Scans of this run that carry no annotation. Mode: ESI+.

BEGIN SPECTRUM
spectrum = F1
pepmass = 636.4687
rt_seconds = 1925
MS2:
97.092 <1656> 111.118 <1442> 115.078 <2517> 117.091 <10000> 133.087 <3704>
283.264 <6396> 291.218 <7144> 309.200 <2185> 311.294 <6440> 339.326 <2437>
349.260 <4329> 371.235 <2112> 383.347 <1920> 397.244 <1473> 407.302 <4731>
441.268 <1642> 465.337 <2025> 627.946 <1943>
END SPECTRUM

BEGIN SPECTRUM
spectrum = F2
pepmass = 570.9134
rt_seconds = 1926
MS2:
271.266 <4483> 301.272 <2637> 359.308 <2749> 371.226 <10000> 387.255 <2298>
407.271 <2280> 449.111 <2505> 453.079 <2920> 455.074 <2335> 483.062 <2392>
544.343 <3655> 551.452 <3861> 552.442 <2204> 553.435 <3467> 558.347 <2298>
568.485 <8436> 568.623 <3879> 569.390 <2543>
END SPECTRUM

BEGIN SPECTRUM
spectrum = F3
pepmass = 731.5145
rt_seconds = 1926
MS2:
347.246 <545> 385.263 <508> 387.281 <10000> 388.284 <2942> 544.367 <323>
558.388 <1510> 559.390 <784> 560.400 <4038> 561.406 <1361> 675.435 <557>
676.451 <482> 715.478 <453> 729.487 <1646>
END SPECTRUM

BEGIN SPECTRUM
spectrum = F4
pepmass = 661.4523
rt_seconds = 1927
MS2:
97.095 <4275> 133.083 <6199> 309.284 <7473> 311.288 <10000> 315.280 <3825>
327.203 <3425> 330.153 <4101> 339.332 <5501> 353.225 <5552> 383.348 <5099>
384.344 <3774> 397.237 <4152> 427.320 <4101> 517.317 <3849> 650.450 <5402>
658.482 <5126> 658.985 <4349> 659.504 <4026>
END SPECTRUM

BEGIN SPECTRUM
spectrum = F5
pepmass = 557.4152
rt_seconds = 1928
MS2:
97.098 <912> 117.090 <1458> 133.085 <10000> 177.113 <936> 265.167 <1680>
283.179 <1083> 309.195 <2839> 313.312 <3491> 327.202 <1240> 345.237 <1232>
353.220 <2280> 357.333 <3308> 371.239 <1041> 397.253 <1458> 428.259 <1542>
503.311 <1265> 547.334 <2007> 557.410 <1090>
END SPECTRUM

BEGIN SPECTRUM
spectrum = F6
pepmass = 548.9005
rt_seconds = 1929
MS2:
296.335 <5240> 297.282 <7054> 298.342 <10000> 331.226 <3442> 343.207 <1754>
351.159 <2467> 371.248 <4871> 385.271 <5454> 403.315 <1905> 476.269 <2382>
477.264 <1992> 490.267 <2360> 491.268 <1970> 532.351 <1905> 535.312 <3334>
546.354 <8007> 546.503 <9675> 547.349 <10000>
END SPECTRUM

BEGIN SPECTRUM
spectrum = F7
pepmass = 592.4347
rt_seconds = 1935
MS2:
109.097 <4413> 131.067 <4207> 133.087 <9462> 265.164 <6713> 295.301 <3420>
309.194 <7928> 339.328 <10000> 340.327 <3365> 353.221 <8953> 371.224 <3273>
383.357 <7795> 397.248 <4187> 441.267 <5457> 450.281 <5738> 459.292 <4954>
547.341 <4766> 574.392 <3420> 584.430 <3793>
END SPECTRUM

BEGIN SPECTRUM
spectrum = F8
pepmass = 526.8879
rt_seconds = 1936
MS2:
257.239 <975> 276.056 <1895> 277.064 <1012> 288.046 <1077> 293.029 <1421>
315.289 <9692> 316.296 <5044> 317.292 <882> 318.020 <1978> 327.186 <2070>
352.271 <2173> 374.335 <1235> 445.117 <4280> 446.134 <2117> 507.423 <1857>
509.412 <836> 523.606 <1969> 524.533 <10000>
END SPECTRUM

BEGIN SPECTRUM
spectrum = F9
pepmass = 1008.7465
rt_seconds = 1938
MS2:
89.059 <60> 97.057 <58> 111.113 <89> 113.061 <63> 117.093 <261>
131.064 <58> 133.087 <303> 309.190 <139> 991.723 <256> 992.714 <232>
993.707 <75> 1008.744 <10000>
END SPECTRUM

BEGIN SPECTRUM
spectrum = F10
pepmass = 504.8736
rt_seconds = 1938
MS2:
100.108 <1357> 107.082 <1653> 130.162 <1534> 133.078 <1387> 252.079 <1504>
267.200 <1475> 290.117 <1947> 294.213 <1416> 309.253 <1711> 315.173 <2301>
322.256 <2184> 328.133 <1446> 330.167 <1504> 378.119 <1623> 393.169 <2774>
423.994 <1976> 502.427 <10000> 503.289 <4897>
END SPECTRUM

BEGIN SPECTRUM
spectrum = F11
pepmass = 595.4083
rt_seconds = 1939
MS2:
95.080 <3105> 109.094 <2676> 111.127 <3293> 117.093 <3379> 133.085 <10000>
265.166 <5078> 297.266 <4321> 309.189 <2898> 310.278 <3652> 327.212 <3584>
353.218 <6055> 383.344 <4219> 397.243 <2966> 450.280 <2847> 566.337 <2744>
579.472 <2452> 591.351 <3809> 593.430 <2830>
END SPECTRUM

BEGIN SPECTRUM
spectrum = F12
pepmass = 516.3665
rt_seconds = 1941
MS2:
130.064 <5092> 132.083 <6810> 133.085 <10000> 309.178 <8955> 313.301 <5830>
331.219 <5522> 333.190 <8955> 345.219 <4478> 347.251 <4663> 357.335 <6563>
373.213 <4478> 377.210 <7667> 397.241 <6013> 421.249 <7791> 441.295 <5339>
473.082 <6687> 513.518 <7360> 514.469 <6687>
END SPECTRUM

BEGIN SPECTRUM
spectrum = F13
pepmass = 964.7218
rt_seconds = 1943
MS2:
112.115 <300> 117.087 <728> 133.091 <991> 134.099 <405> 177.124 <180>
267.175 <184> 312.185 <191> 350.286 <199> 683.517 <312> 845.764 <195>
883.638 <210> 947.665 <443> 948.695 <2019> 949.696 <1156> 950.713 <229>
960.165 <184> 963.021 <206> 964.713 <10000>
END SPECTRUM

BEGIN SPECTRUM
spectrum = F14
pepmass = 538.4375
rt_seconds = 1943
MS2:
103.040 <913> 284.327 <496> 297.158 <496> 298.348 <367> 313.311 <435>
521.401 <769> 522.410 <322> 536.611 <10000>
END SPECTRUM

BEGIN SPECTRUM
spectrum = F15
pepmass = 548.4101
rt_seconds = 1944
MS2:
97.097 <5619> 111.115 <3224> 133.082 <5381> 295.294 <2891> 296.328 <6472>
297.288 <2962> 298.348 <10000> 309.279 <5263> 327.204 <5238> 339.325 <4836>
353.214 <6021> 355.230 <3389> 369.237 <4481> 383.350 <3295> 406.259 <2891>
529.344 <3791> 545.397 <2891> 546.495 <8862>
END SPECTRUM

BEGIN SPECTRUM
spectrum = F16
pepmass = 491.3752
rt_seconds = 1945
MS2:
103.041 <10000> 105.070 <3059> 130.164 <4413> 131.072 <2999> 283.194 <5824>
312.251 <4471> 313.312 <8412> 323.260 <3177> 357.321 <3706> 397.251 <4471>
399.264 <3120> 407.217 <5177> 424.381 <3472> 441.308 <3059> 459.281 <4943>
476.331 <3120> 477.365 <7413> 489.424 <8766>
END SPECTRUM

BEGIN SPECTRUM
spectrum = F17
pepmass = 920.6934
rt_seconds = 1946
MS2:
133.087 <2874> 134.090 <2683> 259.174 <1954> 303.705 <1877> 341.332 <2146>
357.356 <1801> 369.259 <1954> 376.136 <1801> 382.856 <3257> 387.269 <2605>
388.277 <2107> 398.229 <2031> 401.094 <1840> 487.313 <2913> 549.283 <1992>
708.626 <1877> 806.017 <1877> 905.673 <10000>
END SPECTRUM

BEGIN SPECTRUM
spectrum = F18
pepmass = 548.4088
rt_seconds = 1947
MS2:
95.079 <3224> 98.100 <3242> 133.082 <4239> 283.173 <3577> 296.333 <3831>
297.287 <4883> 298.349 <10000> 339.326 <4280> 353.211 <4592> 354.220 <5021>
369.235 <7188> 371.246 <6543> 384.255 <5021> 385.261 <4222> 397.233 <3635>
503.302 <3769> 546.345 <3302> 546.514 <9047>
END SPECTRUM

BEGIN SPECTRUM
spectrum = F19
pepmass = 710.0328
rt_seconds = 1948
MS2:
115.075 <3320> 273.177 <4192> 299.734 <4399> 323.292 <9419> 324.308 <4814>
328.751 <4814> 342.766 <3445> 349.263 <7388> 372.250 <3320> 407.300 <10000>
465.363 <4980> 482.379 <4150> 523.393 <3818> 540.406 <5977> 563.390 <3694>
694.655 <4026> 707.451 <5312> 707.582 <3320>
END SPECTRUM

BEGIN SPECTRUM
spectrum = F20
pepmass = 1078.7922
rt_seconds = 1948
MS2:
95.083 <345> 109.102 <274> 117.089 <439> 133.090 <861> 267.252 <337>
292.264 <290> 349.981 <282> 399.362 <305> 431.324 <329> 470.265 <384>
578.158 <376> 609.712 <313> 612.163 <368> 694.318 <282> 919.101 <470>
942.572 <282> 961.348 <337> 1078.779 <10000>
END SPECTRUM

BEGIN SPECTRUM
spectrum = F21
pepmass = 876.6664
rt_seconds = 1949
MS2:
87.041 <744> 133.094 <1130> 306.728 <1273> 328.756 <729> 364.670 <729>
387.286 <1116> 399.108 <844> 399.384 <844> 411.338 <729> 449.250 <729>
471.103 <10000> 472.112 <2003> 473.106 <1087> 753.388 <715> 860.637 <2676>
861.644 <1760> 862.620 <901> 876.673 <801>
END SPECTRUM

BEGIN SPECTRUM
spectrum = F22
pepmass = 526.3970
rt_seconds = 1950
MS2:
97.096 <899> 111.114 <1616> 117.092 <1002> 133.083 <2311> 285.276 <2083>
298.345 <773> 309.195 <1791> 315.302 <1285> 327.205 <3833> 328.207 <851>
329.298 <978> 339.331 <899> 353.221 <1057> 503.302 <1159> 507.425 <2350>
523.595 <10000> 523.754 <851> 524.523 <7515>
END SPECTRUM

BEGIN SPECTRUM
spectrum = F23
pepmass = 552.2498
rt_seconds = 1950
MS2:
298.338 <958> 311.291 <525> 354.209 <506> 355.215 <3352> 356.221 <2020>
369.232 <1129> 370.246 <515> 371.249 <6978> 372.253 <2385> 373.262 <431>
385.268 <6938> 386.264 <2405> 387.272 <670> 549.608 <700> 550.244 <913>
550.364 <515> 550.628 <10000> 552.250 <2849>
END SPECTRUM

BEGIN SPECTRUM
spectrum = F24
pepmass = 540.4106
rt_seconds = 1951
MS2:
97.062 <338> 115.075 <413> 119.083 <338> 130.156 <513> 157.121 <607>
284.218 <418> 299.351 <328> 305.191 <418> 327.206 <836> 331.183 <468>
413.263 <323> 426.313 <358> 493.317 <403> 523.438 <573> 537.610 <10000>
538.387 <473> 538.590 <3579> 540.409 <1140>
END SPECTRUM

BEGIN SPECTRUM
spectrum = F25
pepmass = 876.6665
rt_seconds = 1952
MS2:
117.088 <1356> 133.088 <2546> 259.153 <1139> 314.317 <1323> 330.152 <2078>
346.253 <1022> 357.321 <1022> 358.334 <1876> 401.358 <1005> 471.110 <10000>
472.125 <1206> 486.299 <1072> 504.268 <1776> 637.378 <1022> 860.638 <8809>
861.644 <8291> 862.652 <1206> 876.672 <3484>
END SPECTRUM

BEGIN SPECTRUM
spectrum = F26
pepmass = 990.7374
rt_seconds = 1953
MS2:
95.085 <279> 103.032 <262> 117.092 <474> 133.089 <814> 300.089 <245>
302.063 <257> 337.691 <262> 339.318 <340> 341.333 <240> 351.194 <240>
364.180 <251> 371.259 <245> 563.385 <273> 582.292 <301> 583.289 <424>
973.690 <351> 974.700 <703> 990.733 <10000>
END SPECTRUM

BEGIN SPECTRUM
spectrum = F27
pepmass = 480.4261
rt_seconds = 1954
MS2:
97.089 <1052> 103.073 <1318> 133.084 <1585> 271.260 <5299> 272.271 <1331>
274.204 <879> 283.179 <3248> 329.306 <9652> 330.302 <826> 387.340 <1212>
439.127 <3554> 441.124 <1171> 463.397 <7176> 464.395 <1544> 465.387 <1198>
466.380 <1052> 478.308 <1398> 478.440 <10000>
END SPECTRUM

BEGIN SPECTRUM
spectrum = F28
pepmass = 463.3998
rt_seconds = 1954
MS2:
265.176 <4656> 277.171 <3354> 296.136 <2980> 297.289 <9126> 302.222 <3044>
308.240 <3479> 315.147 <3479> 317.133 <3229> 352.159 <3167> 375.164 <3416>
380.232 <3105> 400.318 <3229> 413.277 <4967> 423.290 <2857> 443.347 <4286>
461.272 <4596> 461.384 <8132> 463.399 <10000>
END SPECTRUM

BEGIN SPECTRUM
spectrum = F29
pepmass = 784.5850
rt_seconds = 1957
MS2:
111.112 <996> 283.284 <786> 284.276 <912> 296.686 <743> 309.276 <2384>
312.323 <1038> 314.734 <771> 331.169 <954> 341.337 <743> 357.334 <1768>
369.383 <1528> 379.302 <757> 487.455 <786> 529.319 <771> 551.466 <771>
752.659 <856> 771.581 <6719> 784.577 <10000>
END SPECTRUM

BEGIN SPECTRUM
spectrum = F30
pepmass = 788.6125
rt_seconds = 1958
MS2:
117.093 <111> 133.086 <118> 265.168 <121> 277.722 <127> 311.324 <116>
313.308 <274> 314.318 <108> 343.759 <107> 353.234 <98> 357.332 <298>
380.777 <95> 441.272 <112> 547.337 <110> 727.565 <138> 771.585 <1772>
772.585 <1624> 773.583 <278> 788.608 <10000>
END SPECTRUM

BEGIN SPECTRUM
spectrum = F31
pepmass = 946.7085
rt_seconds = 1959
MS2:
109.103 <4717> 115.068 <2615> 133.084 <2727> 277.276 <2671> 293.692 <2443>
305.756 <3240> 338.730 <2783> 339.340 <2615> 378.202 <2556> 379.783 <3010>
389.285 <3069> 415.823 <3352> 543.354 <3125> 589.417 <3408> 778.532 <2671>
930.692 <10000> 931.715 <2671> 946.712 <5454>
END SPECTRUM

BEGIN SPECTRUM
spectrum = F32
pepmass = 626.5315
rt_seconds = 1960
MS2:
134.060 <751> 136.038 <2172> 283.263 <1196> 292.720 <584> 301.275 <10000>
302.278 <1490> 319.289 <922> 359.311 <2869> 371.064 <552> 404.127 <4863>
405.134 <938> 415.259 <1110> 417.355 <783> 435.369 <520> 516.237 <515>
609.489 <1903> 611.475 <627> 624.513 <1479>
END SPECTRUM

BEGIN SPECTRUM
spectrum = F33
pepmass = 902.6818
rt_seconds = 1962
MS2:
110.111 <5142> 133.081 <5713> 273.234 <4570> 299.726 <10000> 361.222 <4714>
385.359 <5713> 407.883 <5288> 412.282 <5000> 428.389 <7144> 439.317 <4714>
451.829 <7573> 528.290 <7573> 570.321 <7715> 587.382 <5571> 675.467 <4714>
688.353 <4714> 886.624 <6714> 887.660 <6001>
END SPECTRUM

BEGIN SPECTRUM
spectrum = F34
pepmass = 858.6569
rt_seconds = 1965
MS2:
95.081 <2208> 98.107 <1396> 111.119 <1818> 309.196 <1721> 332.227 <1915>
349.262 <1493> 349.781 <2078> 386.247 <1526> 387.289 <2695> 462.767 <1591>
570.378 <2078> 671.190 <1721> 687.437 <2338> 832.536 <7144> 841.614 <1428>
842.628 <10000> 843.645 <5391> 858.654 <9448>
END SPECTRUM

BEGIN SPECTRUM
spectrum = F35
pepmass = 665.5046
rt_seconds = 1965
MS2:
103.042 <1041> 115.075 <1155> 117.086 <1064> 130.155 <870> 282.185 <892>
291.219 <2059> 298.742 <881> 311.296 <10000> 312.311 <1121> 337.230 <1155>
349.263 <2905> 357.335 <1155> 375.263 <1407> 407.306 <743> 425.321 <927>
524.372 <801> 651.490 <1087> 663.620 <824>
END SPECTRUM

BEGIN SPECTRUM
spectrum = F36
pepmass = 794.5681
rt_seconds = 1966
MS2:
259.164 <797> 262.847 <745> 307.196 <591> 314.234 <681> 324.247 <604>
344.761 <643> 387.281 <578> 455.284 <565> 482.280 <578> 591.296 <643>
621.430 <1722> 622.413 <1182> 631.419 <707> 705.304 <630> 765.491 <938>
777.498 <591> 780.506 <694> 794.566 <10000>
END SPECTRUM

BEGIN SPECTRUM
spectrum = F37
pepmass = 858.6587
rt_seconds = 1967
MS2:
95.082 <992> 109.102 <1245> 117.090 <1635> 133.085 <2296> 315.287 <2373>
337.324 <1731> 353.218 <1362> 354.225 <1089> 367.738 <1420> 386.248 <992>
591.361 <1420> 699.463 <1109> 832.521 <6519> 841.650 <1615> 842.631 <9902>
843.638 <3054> 844.667 <1615> 858.650 <10000>
END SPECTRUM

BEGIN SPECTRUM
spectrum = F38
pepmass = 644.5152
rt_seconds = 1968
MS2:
121.063 <592> 403.237 <2576> 404.241 <605> 515.358 <9590> 516.359 <3630>
517.367 <818> 627.484 <3557> 628.489 <1710> 629.482 <506> 644.506 <10000>
END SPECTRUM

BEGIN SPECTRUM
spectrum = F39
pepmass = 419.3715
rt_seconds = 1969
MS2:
120.073 <6298> 199.913 <6670> 261.245 <8337> 277.210 <9263> 295.229 <7965>
306.136 <6112> 324.269 <6484> 335.255 <10000> 347.202 <7410> 348.166 <6670>
351.182 <5926> 359.224 <6112> 366.335 <6853> 389.304 <6112> 401.248 <7228>
402.266 <7228> 407.204 <6298> 417.341 <7039>
END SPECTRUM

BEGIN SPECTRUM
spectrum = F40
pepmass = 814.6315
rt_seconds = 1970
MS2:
109.097 <373> 117.086 <212> 118.093 <215> 133.083 <328> 309.188 <217>
339.323 <497> 341.338 <197> 383.362 <396> 384.356 <328> 399.405 <199>
441.270 <219> 491.392 <249> 577.463 <212> 797.593 <1555> 798.605 <2461>
799.611 <1173> 800.608 <269> 814.628 <10000>
END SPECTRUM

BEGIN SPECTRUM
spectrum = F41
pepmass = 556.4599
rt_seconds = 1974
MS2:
288.176 <2477> 299.151 <735> 310.118 <593> 315.181 <10000> 316.184 <2325>
327.191 <679> 345.239 <579> 355.215 <1555> 371.225 <585> 385.267 <9282>
386.267 <1399> 427.307 <8892> 428.305 <2361> 502.315 <1406> 553.446 <1057>
553.637 <1334> 554.449 <1019> 556.455 <1498>
END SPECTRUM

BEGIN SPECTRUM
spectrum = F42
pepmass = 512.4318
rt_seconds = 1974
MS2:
91.054 <303> 121.066 <1123> 270.230 <398> 271.154 <10000> 272.157 <1490>
327.203 <1173> 383.275 <3916> 384.288 <696> 471.108 <1088> 473.111 <547>
475.207 <845> 493.337 <353> 495.395 <472> 509.574 <1277> 510.499 <6455>
END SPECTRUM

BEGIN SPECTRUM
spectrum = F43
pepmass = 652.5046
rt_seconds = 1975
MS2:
133.081 <367> 309.271 <543> 313.311 <1154> 357.340 <1365> 415.257 <1903>
595.483 <345> 635.462 <533> 639.506 <10000> 652.501 <3484>
END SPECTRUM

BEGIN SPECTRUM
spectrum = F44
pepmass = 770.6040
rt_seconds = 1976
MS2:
133.086 <257> 265.179 <78> 339.327 <339> 340.324 <86> 341.337 <83>
353.219 <113> 383.351 <252> 384.359 <104> 407.338 <115> 503.310 <272>
709.544 <98> 753.579 <2169> 754.579 <1256> 755.589 <343> 756.587 <164>
765.810 <202> 766.971 <153> 770.600 <10000>
END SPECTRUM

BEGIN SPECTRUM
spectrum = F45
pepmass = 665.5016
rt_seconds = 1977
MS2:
97.063 <1083> 115.081 <2056> 117.090 <4355> 291.213 <4490> 308.248 <1010>
349.253 <4817> 357.766 <1168> 386.803 <1338> 407.298 <4600> 408.302 <1582>
465.331 <2202> 523.397 <997> 542.383 <1144> 604.439 <985> 656.516 <1034>
661.459 <1119> 662.494 <10000> 663.482 <5610>
END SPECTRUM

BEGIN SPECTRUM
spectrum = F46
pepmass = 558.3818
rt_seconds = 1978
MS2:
273.156 <921> 288.177 <3555> 289.177 <1111> 314.170 <1261> 315.180 <1792>
327.180 <841> 329.206 <871> 355.215 <2378> 371.233 <886> 385.263 <10000>
386.266 <3247> 387.275 <1051> 427.293 <2133> 502.323 <2117> 503.323 <1056>
555.440 <851> 556.465 <1001> 558.379 <8916>
END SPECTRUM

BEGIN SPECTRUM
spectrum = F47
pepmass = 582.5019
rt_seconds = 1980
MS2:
105.083 <537> 283.257 <520> 285.281 <858> 294.227 <468> 315.289 <10000>
316.295 <2019> 317.291 <719> 319.258 <485> 321.263 <1213> 324.171 <468>
371.232 <710> 373.324 <1005> 562.326 <762> 565.472 <2053> 566.465 <580>
579.535 <598> 580.350 <1793> 580.512 <1179>
END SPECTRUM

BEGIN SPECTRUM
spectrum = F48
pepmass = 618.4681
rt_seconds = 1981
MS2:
95.076 <189> 119.097 <239> 271.086 <193> 293.288 <201> 302.213 <251>
313.233 <226> 355.179 <189> 399.280 <193> 417.247 <226> 435.740 <230>
446.243 <239> 516.235 <214> 551.427 <317> 572.453 <243> 607.922 <201>
615.509 <600> 616.584 <399> 618.459 <10000>
END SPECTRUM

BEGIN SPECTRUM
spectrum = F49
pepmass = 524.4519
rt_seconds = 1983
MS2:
111.116 <625> 130.156 <506> 133.083 <845> 283.178 <3374> 284.176 <838>
301.272 <2957> 302.284 <423> 313.310 <729> 327.193 <469> 357.345 <787>
359.328 <516> 463.382 <462> 507.427 <10000> 508.431 <2976> 509.425 <780>
522.518 <1704> 522.591 <2250> 524.460 <2200>
END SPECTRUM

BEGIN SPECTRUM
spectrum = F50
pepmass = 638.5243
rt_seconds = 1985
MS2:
133.080 <517> 283.171 <405> 327.198 <470> 339.325 <1638> 340.329 <425>
371.228 <1909> 383.348 <791> 427.377 <327> 533.452 <403> 577.478 <428>
621.494 <10000> 622.500 <2930> 623.514 <1367> 636.440 <397> 638.520 <6299>
END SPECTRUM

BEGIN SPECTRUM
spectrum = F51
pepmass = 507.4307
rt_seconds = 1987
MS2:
100.072 <2106> 130.162 <3949> 267.107 <2211> 270.149 <2369> 294.063 <2422>
313.317 <3052> 341.116 <2422> 352.012 <2106> 357.200 <2578> 364.274 <2369>
370.330 <2211> 447.214 <2157> 475.232 <2315> 483.216 <2053> 504.442 <3105>
504.723 <2053> 505.230 <2315> 505.464 <10000>
END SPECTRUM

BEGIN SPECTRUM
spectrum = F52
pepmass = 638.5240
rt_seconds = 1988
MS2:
130.160 <469> 133.088 <333> 327.197 <345> 339.327 <1558> 371.226 <1471>
372.226 <423> 383.351 <1377> 577.477 <657> 621.494 <10000> 622.496 <4336>
623.500 <1066> 624.511 <367> 638.519 <5996>
END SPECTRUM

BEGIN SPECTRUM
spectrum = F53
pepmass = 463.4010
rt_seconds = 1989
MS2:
105.061 <842> 117.096 <861> 264.157 <763> 283.119 <978> 283.259 <10000>
284.268 <3640> 285.048 <920> 312.246 <1586> 340.190 <998> 342.190 <920>
388.347 <763> 392.323 <763> 419.374 <1506> 422.399 <900> 441.260 <763>
445.355 <1467> 461.366 <1272> 463.395 <3699>
END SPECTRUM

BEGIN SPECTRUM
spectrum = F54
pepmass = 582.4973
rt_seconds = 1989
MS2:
283.270 <968> 284.254 <595> 285.285 <4949> 309.230 <736> 315.289 <10000>
316.292 <1522> 327.192 <826> 329.306 <2218> 372.254 <676> 373.337 <3186>
374.329 <766> 391.339 <1733> 431.386 <907> 565.460 <4446> 566.472 <2722>
567.459 <706> 579.553 <897> 580.569 <1875>
END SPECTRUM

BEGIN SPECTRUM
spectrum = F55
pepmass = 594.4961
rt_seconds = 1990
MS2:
117.086 <312> 125.128 <350> 133.088 <376> 283.180 <585> 327.202 <3093>
328.206 <573> 339.327 <1438> 383.359 <750> 489.420 <350> 490.418 <329>
533.435 <352> 577.469 <10000> 578.470 <4312> 579.474 <947> 580.472 <465>
592.380 <301> 594.490 <3032>
END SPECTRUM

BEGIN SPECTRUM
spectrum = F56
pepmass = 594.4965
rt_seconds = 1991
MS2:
95.080 <831> 109.100 <448> 133.088 <507> 327.203 <3240> 328.208 <715>
339.324 <973> 340.334 <546> 383.355 <906> 489.425 <394> 533.435 <502>
577.466 <10000> 578.467 <4041> 579.466 <764> 580.475 <396> 592.582 <370>
594.496 <2429>
END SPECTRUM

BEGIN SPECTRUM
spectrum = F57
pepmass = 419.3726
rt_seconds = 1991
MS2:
107.069 <5700> 111.114 <4939> 121.103 <5317> 283.272 <10000> 288.084 <4560>
288.239 <5194> 295.247 <5951> 296.221 <5700> 312.126 <6457> 333.139 <5445>
366.297 <4685> 371.339 <5572> 374.172 <4813> 375.265 <5066> 390.310 <5194>
392.281 <5700> 402.255 <5445> 417.296 <5823>
END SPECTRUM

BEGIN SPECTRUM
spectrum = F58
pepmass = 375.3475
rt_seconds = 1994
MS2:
117.063 <2267> 128.156 <3022> 266.099 <2151> 278.181 <2791> 290.190 <2209>
304.115 <2094> 309.108 <2209> 318.242 <3081> 320.186 <2500> 331.223 <2151>
344.203 <3489> 351.166 <8545> 352.173 <3430> 353.154 <10000> 357.219 <2500>
373.072 <2559> 373.198 <2151> 373.333 <2849>
END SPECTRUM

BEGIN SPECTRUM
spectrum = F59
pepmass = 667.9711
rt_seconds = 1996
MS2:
117.087 <8730> 118.094 <2476> 273.184 <3809> 280.087 <2603> 291.224 <10000>
311.293 <2412> 349.269 <5459> 387.263 <3015> 407.304 <8286> 408.315 <2317>
445.277 <3174> 465.329 <4031> 523.372 <2698> 561.358 <2920> 563.382 <4507>
621.423 <2729> 653.514 <4761> 665.482 <2952>
END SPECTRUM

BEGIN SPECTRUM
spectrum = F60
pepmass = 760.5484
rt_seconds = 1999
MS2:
101.058 <2096> 111.046 <2174> 117.090 <1959> 299.224 <7266> 300.230 <1704>
306.728 <842> 309.217 <911> 311.340 <1724> 335.743 <1136> 369.365 <1293>
373.184 <999> 393.296 <803> 485.306 <10000> 486.325 <1831> 490.352 <803>
507.277 <1176> 757.612 <3762> 758.619 <3584>
END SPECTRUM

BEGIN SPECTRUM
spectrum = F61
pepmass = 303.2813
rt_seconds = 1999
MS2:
93.062 <438> 96.070 <418> 98.089 <398> 119.055 <836> 121.072 <1396>
130.061 <377> 135.085 <387> 149.884 <265> 258.121 <357> 259.136 <530>
260.139 <306> 261.135 <398> 264.133 <449> 270.146 <408> 276.171 <377>
288.174 <703> 289.170 <357> 303.280 <10000>
END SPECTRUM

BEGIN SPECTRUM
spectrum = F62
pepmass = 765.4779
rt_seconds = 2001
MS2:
111.046 <322> 130.158 <271> 278.734 <224> 281.183 <370> 298.224 <224>
299.212 <531> 311.330 <448> 350.767 <224> 351.271 <483> 369.384 <220>
399.342 <311> 429.292 <220> 467.259 <1195> 468.258 <598> 507.285 <574>
563.360 <248> 763.503 <704> 765.477 <10000>
END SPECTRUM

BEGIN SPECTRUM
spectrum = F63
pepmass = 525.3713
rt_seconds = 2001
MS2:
111.112 <114> 133.090 <215> 268.308 <105> 274.255 <105> 283.188 <226>
327.213 <264> 357.334 <168> 365.339 <103> 391.344 <133> 402.325 <107>
418.122 <121> 434.329 <105> 507.425 <570> 508.436 <191> 509.265 <117>
522.589 <1142> 523.587 <971> 525.375 <10000>
END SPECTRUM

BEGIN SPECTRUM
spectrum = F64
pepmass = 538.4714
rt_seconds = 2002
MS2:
97.098 <980> 111.121 <980> 177.152 <1020> 271.265 <2388> 272.266 <1122>
282.226 <980> 284.335 <1306> 329.303 <10000> 330.312 <1674> 343.306 <1347>
387.345 <1816> 407.501 <1285> 445.723 <1143> 521.450 <3919> 522.430 <2552>
523.432 <1755> 535.521 <1796> 536.517 <9123>
END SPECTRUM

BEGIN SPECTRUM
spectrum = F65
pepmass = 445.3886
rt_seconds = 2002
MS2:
101.074 <1544> 135.119 <1578> 251.158 <1438> 263.140 <2070> 264.203 <1719>
265.097 <1438> 309.288 <1509> 345.198 <1614> 361.271 <1473> 374.192 <1754>
385.257 <2527> 387.261 <1895> 413.281 <1685> 414.391 <2561> 427.343 <3650>
442.422 <1859> 443.320 <6631> 443.440 <10000>
END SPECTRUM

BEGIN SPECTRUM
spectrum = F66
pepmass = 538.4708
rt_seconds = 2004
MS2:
131.111 <683> 133.088 <697> 141.173 <725> 271.277 <823> 272.265 <865>
286.259 <683> 327.202 <2678> 329.304 <10000> 330.075 <669> 330.308 <2915>
387.344 <1130> 437.290 <669> 463.396 <879> 473.102 <1046> 473.290 <669>
521.438 <3153> 522.215 <711> 536.530 <8776>
END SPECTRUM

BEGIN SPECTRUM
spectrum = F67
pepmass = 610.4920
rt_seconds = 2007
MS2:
311.296 <10000> 312.297 <2854> 313.304 <515> 593.462 <1216> 594.467 <609>
595.481 <548> 610.490 <451>
END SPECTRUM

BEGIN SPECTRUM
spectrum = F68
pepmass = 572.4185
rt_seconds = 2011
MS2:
109.100 <1114> 130.167 <721> 260.144 <603> 283.179 <1022> 283.265 <760>
307.259 <865> 356.217 <839> 370.320 <708> 371.233 <2044> 400.277 <603>
401.248 <734> 443.294 <590> 487.330 <603> 532.342 <655> 540.352 <839>
570.197 <603> 570.513 <1114> 572.422 <10000>
END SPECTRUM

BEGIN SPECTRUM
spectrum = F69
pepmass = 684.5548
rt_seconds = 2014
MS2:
287.198 <549> 301.268 <4365> 302.189 <648> 319.284 <906> 327.199 <540>
339.331 <515> 349.251 <532> 359.316 <1979> 366.788 <515> 377.334 <482>
407.198 <507> 415.244 <482> 417.367 <765> 475.386 <1006> 667.538 <3125>
668.549 <1313> 682.560 <1039> 684.560 <10000>
END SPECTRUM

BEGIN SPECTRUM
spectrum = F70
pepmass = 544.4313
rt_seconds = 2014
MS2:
289.131 <307> 294.292 <342> 301.152 <335> 315.215 <286> 327.206 <489>
338.296 <426> 388.305 <384> 403.242 <531> 472.389 <307> 517.144 <314>
525.520 <293> 529.246 <370> 529.377 <811> 530.391 <370> 541.398 <922>
541.514 <461> 542.523 <769> 544.431 <10000>
END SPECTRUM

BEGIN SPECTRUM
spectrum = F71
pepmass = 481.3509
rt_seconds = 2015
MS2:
272.198 <158> 276.116 <192> 283.182 <746> 311.290 <698> 312.292 <980>
313.310 <395> 327.279 <165> 332.070 <161> 332.147 <175> 401.165 <168>
416.210 <165> 439.123 <261> 441.133 <327> 446.315 <172> 465.373 <323>
478.436 <866> 479.437 <1573> 481.352 <10000>
END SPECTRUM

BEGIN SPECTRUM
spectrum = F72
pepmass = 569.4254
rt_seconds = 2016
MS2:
117.090 <2371> 157.111 <2783> 311.299 <3711> 327.198 <8589> 357.324 <2302>
369.232 <2268> 371.229 <9517> 424.338 <2852> 427.316 <2440> 429.273 <3162>
443.351 <2371> 543.334 <2612> 551.443 <10000> 552.435 <5259> 553.449 <3745>
566.426 <3813> 566.563 <5464> 567.537 <3367>
END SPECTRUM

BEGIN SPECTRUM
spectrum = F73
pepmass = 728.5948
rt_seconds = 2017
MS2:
111.114 <457> 287.251 <446> 329.301 <942> 331.215 <496> 369.368 <536>
385.260 <1133> 387.276 <762> 388.287 <790> 421.363 <513> 479.379 <502>
558.380 <665> 675.444 <479> 701.470 <733> 711.557 <2155> 712.567 <530>
713.592 <457> 726.569 <1963> 728.586 <10000>
END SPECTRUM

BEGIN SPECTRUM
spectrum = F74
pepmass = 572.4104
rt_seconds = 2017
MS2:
118.102 <3063> 268.199 <2890> 277.249 <3180> 284.261 <3063> 331.252 <6994>
371.229 <7108> 372.229 <3874> 387.226 <6126> 505.311 <3063> 524.743 <3122>
537.496 <2832> 542.341 <4568> 544.330 <3527> 545.366 <4219> 553.440 <3237>
556.448 <2832> 569.550 <3931> 570.500 <10000>
END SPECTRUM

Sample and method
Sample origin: Bacteria (unidentified marine isolate)
Instrument: micrOTOF-Q II
Preparation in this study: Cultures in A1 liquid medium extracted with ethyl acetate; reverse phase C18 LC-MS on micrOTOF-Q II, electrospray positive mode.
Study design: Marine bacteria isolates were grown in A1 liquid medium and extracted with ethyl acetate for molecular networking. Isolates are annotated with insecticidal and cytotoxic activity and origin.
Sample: material: bacterial culture extract; method: C18 reverse phase, ESI positive, micrOTOF-Q II; medium: A1 liquid medium; extract: ethyl acetate; setting: cnidarian-associated; insecticidal activity class: C
Study: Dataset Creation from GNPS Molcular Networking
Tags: Marine, Bacteria
